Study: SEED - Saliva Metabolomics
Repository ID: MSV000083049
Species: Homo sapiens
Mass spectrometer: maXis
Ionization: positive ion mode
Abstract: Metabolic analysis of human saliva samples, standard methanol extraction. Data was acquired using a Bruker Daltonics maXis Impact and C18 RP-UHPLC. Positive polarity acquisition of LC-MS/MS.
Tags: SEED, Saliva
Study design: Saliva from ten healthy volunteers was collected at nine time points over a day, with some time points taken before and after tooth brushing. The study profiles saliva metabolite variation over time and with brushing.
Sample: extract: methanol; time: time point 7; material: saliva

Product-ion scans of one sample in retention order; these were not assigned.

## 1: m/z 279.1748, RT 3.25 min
mass/charge|Intensity
70.0672|5
86.0983|13
93.0450|7
103.0549|13
110.0704|9
120.0834|100
121.0853|6
156.0765|5
176.1206|7
277.1766|3

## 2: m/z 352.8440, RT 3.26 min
mass/charge|Intensity
70.0669|10
83.0631|11
110.0733|100
112.0898|12
120.0822|37
152.0841|10
197.1066|12
225.1021|18
277.1442|10
310.1610|9

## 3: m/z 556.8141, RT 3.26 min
mass/charge|Intensity
136.0780|43
166.0886|27
184.1289|36
202.0893|33
246.1281|74
247.1115|100
264.1379|78
267.1393|35
274.1231|34
279.1377|37

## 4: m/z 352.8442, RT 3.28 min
mass/charge|Intensity
70.0671|15
110.0735|100
112.0898|12
120.0827|30
152.0832|9
179.0971|8
197.1077|12
225.1013|31
277.1439|9
310.1612|9

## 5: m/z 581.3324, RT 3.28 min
mass/charge|Intensity
70.0668|16
197.1071|11
214.1343|18
247.1714|12
261.1672|33
279.1383|100
280.1413|18
309.6943|34
310.1945|16
327.2195|38

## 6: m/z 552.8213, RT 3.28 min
mass/charge|Intensity
70.0668|18
157.1106|11
170.1321|16
184.1295|67
233.1581|15
270.1977|37
279.1387|100
280.1418|18
281.1834|25
529.3212|13

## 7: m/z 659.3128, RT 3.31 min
mass/charge|Intensity
136.0779|33
169.1001|19
202.0859|100
226.1219|16
263.1425|19
320.1293|13
365.1513|48
394.2128|23
585.3098|16
656.3483|12

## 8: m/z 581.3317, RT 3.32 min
mass/charge|Intensity
195.1151|17
214.1326|20
247.1680|16
261.1662|53
279.1384|100
280.1396|15
309.6946|40
310.1956|14
327.2196|38
358.2198|14

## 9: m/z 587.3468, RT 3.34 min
mass/charge|Intensity
157.0998|39
185.0951|75
254.1176|100
272.1280|85
339.2072|16
357.2174|30
367.2021|56
385.2131|49
498.2968|21
587.3437|20

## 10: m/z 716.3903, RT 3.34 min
mass/charge|Intensity
167.0841|54
185.0950|56
280.1696|80
298.1804|94
365.1508|56
383.1612|72
496.2461|100
500.3136|85
514.2567|73
627.3416|69

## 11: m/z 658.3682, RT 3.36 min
mass/charge|Intensity
279.1373|100
280.1410|17
324.2070|13
338.2048|37
338.7060|15
368.2084|14
386.7318|42
387.2327|20
435.2578|23
544.2819|14

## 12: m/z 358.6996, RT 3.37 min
mass/charge|Intensity
70.0669|39
86.0979|78
110.0739|32
126.0577|26
157.1001|90
167.0841|100
171.0785|31
185.0948|52
189.0903|21
254.1165|21

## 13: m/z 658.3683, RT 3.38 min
mass/charge|Intensity
279.1377|100
280.1410|21
324.2071|13
338.2049|39
338.7062|14
368.2090|17
386.7308|40
387.2330|18
435.2582|20
544.2820|13

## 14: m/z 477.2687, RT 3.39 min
mass/charge|Intensity
70.0668|29
195.1164|29
212.1415|20
214.1321|20
229.1575|81
279.1378|19
429.2289|19
446.2563|94
474.2514|100
475.2542|29

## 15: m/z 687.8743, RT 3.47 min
mass/charge|Intensity
70.0667|5
229.1582|13
268.1431|6
383.2326|6
480.2870|18
481.2906|6
618.3173|6
631.3315|7
631.8339|6
687.8736|100

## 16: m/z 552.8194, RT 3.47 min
mass/charge|Intensity
70.0666|24
170.1315|10
184.1291|62
195.1153|11
233.1571|15
242.2001|14
270.1956|31
279.1373|100
280.1411|22
281.1816|23

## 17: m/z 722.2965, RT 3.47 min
mass/charge|Intensity
133.0626|39
136.0775|100
230.0801|15
231.0639|32
248.0906|56
249.1620|14
251.1058|16
279.0990|34
336.1245|23
411.1583|14

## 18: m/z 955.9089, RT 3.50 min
mass/charge|Intensity
86.0990|46
219.1372|100
254.1180|34
266.1552|42
284.1643|43
426.2039|47
502.2928|72
555.2481|65
670.2730|56
769.3414|36

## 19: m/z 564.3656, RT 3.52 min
mass/charge|Intensity
89.0614|67
131.0706|8
133.0884|100
134.0912|8
136.0770|34
177.1148|42
183.1514|8
279.1372|11
547.3369|16
548.3452|8

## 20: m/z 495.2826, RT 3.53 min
mass/charge|Intensity
70.0670|61
86.0987|52
116.0721|68
120.0827|72
126.0573|59
195.1152|100
226.1218|56
233.1682|63
292.1691|45
389.2214|61

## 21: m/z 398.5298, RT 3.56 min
mass/charge|Intensity
70.0669|23
110.0735|100
112.0892|11
120.0827|15
197.1050|10
225.1013|24
258.0996|11
275.1287|18
277.1422|10
392.6867|10

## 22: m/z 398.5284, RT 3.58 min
mass/charge|Intensity
70.0668|24
110.0725|100
112.0878|10
120.0825|25
136.0799|7
225.1021|13
236.1212|7
258.1037|13
275.1292|17
381.2051|8

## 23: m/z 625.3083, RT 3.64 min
mass/charge|Intensity
136.0776|9
197.1316|17
211.1464|15
279.1371|15
310.2159|33
381.2910|8
409.2834|16
540.0103|15
622.0332|100
623.0381|25

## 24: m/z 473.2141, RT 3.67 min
mass/charge|Intensity
91.0561|13
110.0732|9
119.0506|14
120.0830|11
136.0774|100
165.0566|28
182.0825|20
225.1005|13
315.1646|17
329.1632|13

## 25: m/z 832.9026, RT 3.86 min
mass/charge|Intensity
136.0767|7
227.1041|14
229.1559|100
230.1592|13
244.1308|7
339.2048|8
355.1628|34
389.1833|9
583.3099|20
584.3148|7

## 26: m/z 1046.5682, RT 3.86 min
mass/charge|Intensity
438.2366|23
535.2889|59
536.2920|16
609.3406|13
632.3422|45
633.3459|13
729.3941|100
730.3962|41
876.4619|13
1046.5677|81

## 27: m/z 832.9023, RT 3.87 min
mass/charge|Intensity
136.0762|12
227.1044|14
229.1561|100
230.1588|14
244.1303|8
339.2065|8
355.1623|37
389.1829|8
583.3073|17
584.3107|8

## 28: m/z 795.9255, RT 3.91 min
mass/charge|Intensity
212.1404|9
226.1194|11
229.1556|9
263.1394|100
264.1426|17
295.1780|8
323.1725|31
474.2464|12
585.3030|56
586.3069|19

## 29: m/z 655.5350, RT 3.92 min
mass/charge|Intensity
110.0715|26
136.0760|100
231.0617|16
275.1272|17
279.1351|22
326.6757|19
331.1750|15
376.1878|32
473.2407|25
555.2931|17

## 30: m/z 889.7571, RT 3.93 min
mass/charge|Intensity
136.0762|11
147.0773|19
226.1188|17
227.1040|11
233.1287|10
244.1299|100
245.1326|13
355.1621|21
389.1824|31
614.2943|13

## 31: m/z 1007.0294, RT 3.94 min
mass/charge|Intensity
263.1411|4
268.1412|1
323.1721|3
585.3043|8
586.3068|3
861.4615|1
875.4544|1
878.4363|1
933.4924|1
1007.0285|100

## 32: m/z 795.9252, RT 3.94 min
mass/charge|Intensity
70.0667|8
226.1198|10
263.1394|100
264.1423|19
323.1721|26
446.2520|7
474.2452|13
585.3024|60
586.3082|21
795.9221|7

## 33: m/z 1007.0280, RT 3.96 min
mass/charge|Intensity
136.0765|2
186.0775|4
204.0869|7
226.1201|4
263.1404|12
323.1721|4
366.1423|2
585.3004|9
586.2983|2
1007.0272|100

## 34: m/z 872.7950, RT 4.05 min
mass/charge|Intensity
126.0557|8
195.1140|7
279.1340|100
280.1373|14
331.1748|9
359.1732|8
430.2460|8
458.2413|16
594.6538|8
626.6759|7

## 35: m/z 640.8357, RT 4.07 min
mass/charge|Intensity
70.0663|14
212.1401|10
233.1293|12
263.1391|100
264.1424|15
323.1709|21
333.0627|70
505.3123|10
533.3060|16
585.3019|12

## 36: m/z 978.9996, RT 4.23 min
mass/charge|Intensity
279.1331|26
376.1850|69
473.2382|100
548.2836|30
570.2886|68
596.8069|41
667.3406|87
668.3423|28
861.4451|83
862.4480|38

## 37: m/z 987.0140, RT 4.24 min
mass/charge|Intensity
136.0763|34
376.1845|77
473.2372|100
474.2397|26
570.2884|60
596.8075|27
667.3418|78
668.3448|26
861.4435|78
862.4465|45

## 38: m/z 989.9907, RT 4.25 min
mass/charge|Intensity
376.1854|98
394.2081|38
473.2390|100
570.2896|79
596.8055|43
667.3405|81
668.3477|32
861.4439|87
862.4495|37
989.9888|61

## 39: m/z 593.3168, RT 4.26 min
mass/charge|Intensity
86.0974|25
110.0709|18
120.0807|83
132.1016|20
207.1240|25
235.1180|100
249.1227|66
277.1179|49
301.1280|14
398.1833|20

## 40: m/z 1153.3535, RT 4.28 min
mass/charge|Intensity
279.1335|100
280.1372|14
544.2749|9
818.0914|6
835.4310|10
982.5159|6
983.0195|8
1079.5708|13
1080.0731|15
1080.5746|9

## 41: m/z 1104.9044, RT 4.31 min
mass/charge|Intensity
279.1340|25
376.1858|100
377.1892|23
473.2379|99
474.2410|28
570.2901|67
667.3421|63
668.3444|23
861.4467|69
862.4504|36

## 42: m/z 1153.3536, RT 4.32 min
mass/charge|Intensity
279.1335|100
280.1366|16
544.2740|8
818.0925|6
835.4297|10
982.5225|7
983.0226|8
1079.5707|11
1080.0725|12
1080.5771|10

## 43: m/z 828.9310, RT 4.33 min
mass/charge|Intensity
195.1127|32
279.1337|60
302.1497|41
323.1701|34
376.1855|100
473.2385|93
570.2894|53
667.3406|73
714.3770|79
714.8792|63

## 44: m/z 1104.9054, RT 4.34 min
mass/charge|Intensity
279.1342|26
376.1859|94
473.2380|100
474.2412|26
570.2900|64
667.3425|60
668.3447|22
818.0925|23
861.4467|58
862.4488|29

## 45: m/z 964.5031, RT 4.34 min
mass/charge|Intensity
279.1337|33
323.1705|28
376.1858|100
377.1886|22
473.2384|90
474.2426|42
570.2906|49
667.3422|59
861.4465|55
862.4502|28

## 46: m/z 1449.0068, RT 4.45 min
mass/charge|Intensity
438.2336|23
535.2859|40
536.2884|11
614.3268|14
632.3376|28
729.3894|100
730.3921|41
731.3958|11
876.4565|12
1259.3286|10

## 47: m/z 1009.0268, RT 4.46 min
mass/charge|Intensity
279.1339|100
280.1385|17
302.1504|17
843.4586|13
850.4370|22
940.5064|13
941.0193|21
941.5154|13
982.5136|13
983.0181|13

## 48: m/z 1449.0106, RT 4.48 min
mass/charge|Intensity
438.2334|24
535.2858|41
536.2881|12
614.3267|15
632.3380|28
633.3410|10
729.3899|100
730.3925|40
731.3947|10
876.4567|11

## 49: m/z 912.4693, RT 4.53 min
mass/charge|Intensity
195.1129|43
279.1333|52
302.1477|56
323.1705|42
376.1875|100
473.2378|96
570.2908|66
667.3437|90
850.4401|72
861.4463|68

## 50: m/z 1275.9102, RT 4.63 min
mass/charge|Intensity
438.2330|42
535.2859|57
632.3392|37
696.3683|78
729.3877|100
730.3917|45
1121.5833|61
1121.9164|67
1122.2535|58
1122.5851|37

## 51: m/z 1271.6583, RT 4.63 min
mass/charge|Intensity
438.2336|42
535.2855|57
632.3369|34
696.3687|56
697.3716|24
729.3897|100
730.3917|46
1121.5840|34
1121.9181|38
1122.2515|31

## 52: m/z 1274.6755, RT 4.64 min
mass/charge|Intensity
438.2340|46
535.2857|62
696.3685|80
697.3711|35
729.3900|100
730.3931|53
1121.2507|39
1121.5831|72
1121.9191|65
1122.2540|49

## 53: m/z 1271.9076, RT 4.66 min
mass/charge|Intensity
438.2343|52
535.2844|56
614.3262|23
632.3359|37
696.3677|60
697.3694|27
729.3890|100
730.3928|46
1121.5836|39
1121.9159|39

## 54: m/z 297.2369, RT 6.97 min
mass/charge|Intensity
114.0243|9
121.1037|6
127.0326|14
136.9317|4
147.1162|6
297.2350|100

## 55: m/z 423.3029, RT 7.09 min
mass/charge|Intensity
202.1044|4
311.2928|6
323.2545|14
326.2694|3
361.2694|6
405.2935|62
406.2931|27
407.2951|4
421.2309|4
423.3053|100

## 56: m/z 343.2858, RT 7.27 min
mass/charge|Intensity
86.0984|17
95.0873|6
125.0006|29
184.0738|100
256.2639|4
264.2680|64
265.2720|21
266.2867|4
341.2627|5

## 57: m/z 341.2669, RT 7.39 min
mass/charge|Intensity
125.0007|16
184.0744|100
236.2374|5
264.2695|57
265.2763|14
341.2661|60

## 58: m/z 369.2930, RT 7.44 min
mass/charge|Intensity
136.9314|15
154.9406|8
162.9477|17
180.9595|20
198.9683|11
264.2655|18
337.2090|10
351.2826|49
352.2832|10
369.2921|100

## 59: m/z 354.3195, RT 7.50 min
mass/charge|Intensity
82.0661|4
86.0962|7
98.9844|2
125.0012|21
184.0738|100
185.0784|3
230.1401|3
256.2660|3
264.2688|67
265.2713|15

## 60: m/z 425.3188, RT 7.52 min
mass/charge|Intensity
184.0753|3
325.2691|13
326.2534|11
327.2556|3
363.2827|6
389.2998|2
407.3087|83
408.3094|28
409.3094|4
425.3193|100

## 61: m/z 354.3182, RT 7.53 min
mass/charge|Intensity
82.0673|3
86.0974|11
98.9850|3
125.0000|27
184.0730|100
185.0766|6
230.1409|3
256.2648|5
264.2682|74
265.2736|10

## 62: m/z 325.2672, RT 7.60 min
mass/charge|Intensity
101.0173|5
325.2687|100

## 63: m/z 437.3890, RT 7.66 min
mass/charge|Intensity
96.0673|7
136.1005|5
151.1239|5
163.1223|15
164.1323|8
231.1865|7
301.2666|9
313.2647|5
341.3055|8
437.3892|100

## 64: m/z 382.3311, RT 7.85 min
mass/charge|Intensity
100.0762|47
118.0901|11
293.1799|10
294.3143|6
311.1903|25
329.1985|11
337.2690|100
338.2727|9
339.2620|5
363.2892|8

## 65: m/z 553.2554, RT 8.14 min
mass/charge|Intensity
95.0893|1
119.0855|1
120.0891|1
285.1081|2
419.1838|7
420.1870|3
550.6309|13
551.3555|1
551.6317|4
553.2551|100

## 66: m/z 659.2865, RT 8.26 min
mass/charge|Intensity
138.0530|2
184.0737|1
264.2808|2
282.2837|1
299.2574|3
527.1749|1
582.2409|2
583.2507|2
657.3190|1
659.2850|100

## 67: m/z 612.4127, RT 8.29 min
mass/charge|Intensity
115.0898|3
117.0908|3
175.1323|3
184.0753|3
200.9519|3
389.2521|4
468.4180|3
505.3353|3
563.3853|3
612.4123|100

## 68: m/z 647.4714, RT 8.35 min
mass/charge|Intensity
197.0787|2
264.2697|4
265.2760|2
266.2808|2
301.2140|3
349.1865|2
367.1962|2
591.4120|2
645.4741|2
647.4692|100

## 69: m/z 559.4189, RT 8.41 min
mass/charge|Intensity
223.0620|27
225.0612|19
227.0438|15
283.0514|11
286.0113|9
355.0693|12
356.0724|14
357.0665|30
358.0692|11
559.4156|100

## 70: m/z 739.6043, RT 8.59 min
mass/charge|Intensity
184.0732|48
282.2792|7
308.2963|9
337.2738|13
339.2881|7
361.2735|28
362.2807|8
378.2762|8
381.2981|100
382.3013|23

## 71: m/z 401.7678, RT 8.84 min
mass/charge|Intensity
86.0985|6
93.0694|5
124.9993|12
184.0744|100
185.0762|9
199.0435|4
270.0156|10
273.9972|9
283.0374|7
283.2604|5

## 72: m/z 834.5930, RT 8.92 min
mass/charge|Intensity
184.0742|64
236.2386|100
237.2408|18
254.2502|14
264.2698|74
474.4644|19
492.4786|69
493.4814|25
575.5045|21
651.5320|23

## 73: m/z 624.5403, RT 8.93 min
mass/charge|Intensity
115.0875|15
349.2871|7
350.2705|6
355.0685|9
367.2958|7
475.9931|4
540.0062|10
558.0178|5
622.0284|100
623.0327|14

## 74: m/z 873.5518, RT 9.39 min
mass/charge|Intensity
146.9846|1
184.0741|12
284.0001|1
305.9832|2
575.4990|2
688.6337|1
689.6435|3
690.6436|2
871.5307|1
873.5530|100

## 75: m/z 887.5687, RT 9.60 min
mass/charge|Intensity
264.2715|1
341.3070|1
369.2626|1
370.2678|1
387.2745|1
627.5352|1
628.5386|1
629.5499|1
885.5609|1
887.5695|100

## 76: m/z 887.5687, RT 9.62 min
mass/charge|Intensity
184.0735|1
283.0174|1
341.3062|2
401.2923|1
627.5355|3
628.5394|2
629.5522|1
884.6009|1
885.5550|3
887.5706|100

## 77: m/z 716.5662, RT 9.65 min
mass/charge|Intensity
184.0733|52
252.2695|24
264.2690|100
265.2724|21
282.2794|13
337.2736|11
518.4924|22
519.4965|10
536.5020|12
577.5189|17

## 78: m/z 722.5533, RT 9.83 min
mass/charge|Intensity
184.0738|44
266.2842|15
284.2951|17
285.2984|13
361.2739|34
538.5204|35
539.5227|100
540.5251|19
557.5339|24
722.5522|74

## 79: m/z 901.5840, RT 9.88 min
mass/charge|Intensity
184.0733|2
337.2724|1
383.2818|1
564.5298|2
577.5304|3
603.5382|2
736.5008|1
899.6079|2
899.7169|2
901.5850|100

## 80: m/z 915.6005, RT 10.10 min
mass/charge|Intensity
109.1024|1
127.0426|1
262.2534|1
283.0174|1
749.5267|1
750.5164|1
776.5357|1
913.6231|1
913.6736|1
915.5990|100

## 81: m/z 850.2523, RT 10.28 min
mass/charge|Intensity
223.0650|20
281.0517|17
285.0108|19
299.0621|31
355.0706|100
356.0709|38
357.0690|19
359.0291|29
371.1020|34
429.0884|22

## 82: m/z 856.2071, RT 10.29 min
mass/charge|Intensity
223.0632|14
301.0581|14
355.0721|34
356.0703|28
357.0676|36
358.0664|16
359.0301|16
361.0287|15
373.0988|16
856.2075|100

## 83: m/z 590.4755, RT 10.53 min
mass/charge|Intensity
313.2748|4
337.2732|4
339.2924|3
348.2498|10
475.3155|4
575.4933|4
587.4485|4
587.5486|28
588.5500|16
590.4742|100

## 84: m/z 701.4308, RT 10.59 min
mass/charge|Intensity
184.0734|11
228.1513|11
497.2839|7
535.4362|7
645.3673|100
646.3707|31
647.3739|13
698.6472|9
699.5101|6
701.4284|9

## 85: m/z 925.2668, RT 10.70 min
mass/charge|Intensity
223.0641|15
299.0623|25
341.0196|16
355.0695|100
356.0710|32
357.0699|15
359.0285|31
371.1008|35
429.0881|36
430.0878|16

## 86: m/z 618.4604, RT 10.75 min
mass/charge|Intensity
475.9962|30
477.9955|44
540.0041|64
549.4510|27
558.0182|23
560.5014|100
561.5031|42
615.5036|38
615.5778|47
616.5785|37

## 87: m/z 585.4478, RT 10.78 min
mass/charge|Intensity
123.0422|5
181.0839|4
197.0811|5
529.3827|5
530.4034|2
582.5212|6
583.3275|2
583.3630|2
583.4971|5
585.4493|100

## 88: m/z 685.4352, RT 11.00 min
mass/charge|Intensity
685.4355|100

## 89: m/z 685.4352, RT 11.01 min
mass/charge|Intensity
685.4351|100

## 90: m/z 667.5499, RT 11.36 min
mass/charge|Intensity
123.0441|3
311.2956|14
552.3226|3
577.5157|6
603.4965|5
606.5391|3
650.6515|3
664.4665|7
665.5410|3
667.5499|100

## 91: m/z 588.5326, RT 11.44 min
mass/charge|Intensity
585.5297|6
588.5315|100

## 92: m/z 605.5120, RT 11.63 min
mass/charge|Intensity
123.0394|2
264.2701|4
268.3004|8
602.4783|3
602.5237|3
603.4213|3
603.5271|3
605.5099|100

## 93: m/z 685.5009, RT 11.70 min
mass/charge|Intensity
123.0442|4
295.1536|3
617.5118|100
618.5138|47
619.5189|11
620.5224|3
682.5652|4
683.4505|3
683.5631|4
683.6217|3

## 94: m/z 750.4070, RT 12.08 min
mass/charge|Intensity
361.2753|3
693.3491|2
709.3802|100
710.3837|50
711.3806|52
712.3825|21
713.3857|3

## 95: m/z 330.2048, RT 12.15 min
mass/charge|Intensity
83.0606|11
124.0874|83
125.0730|8
148.0874|38
165.1142|100
166.0978|13
166.1175|9
189.1136|7
207.1246|35
230.1416|19
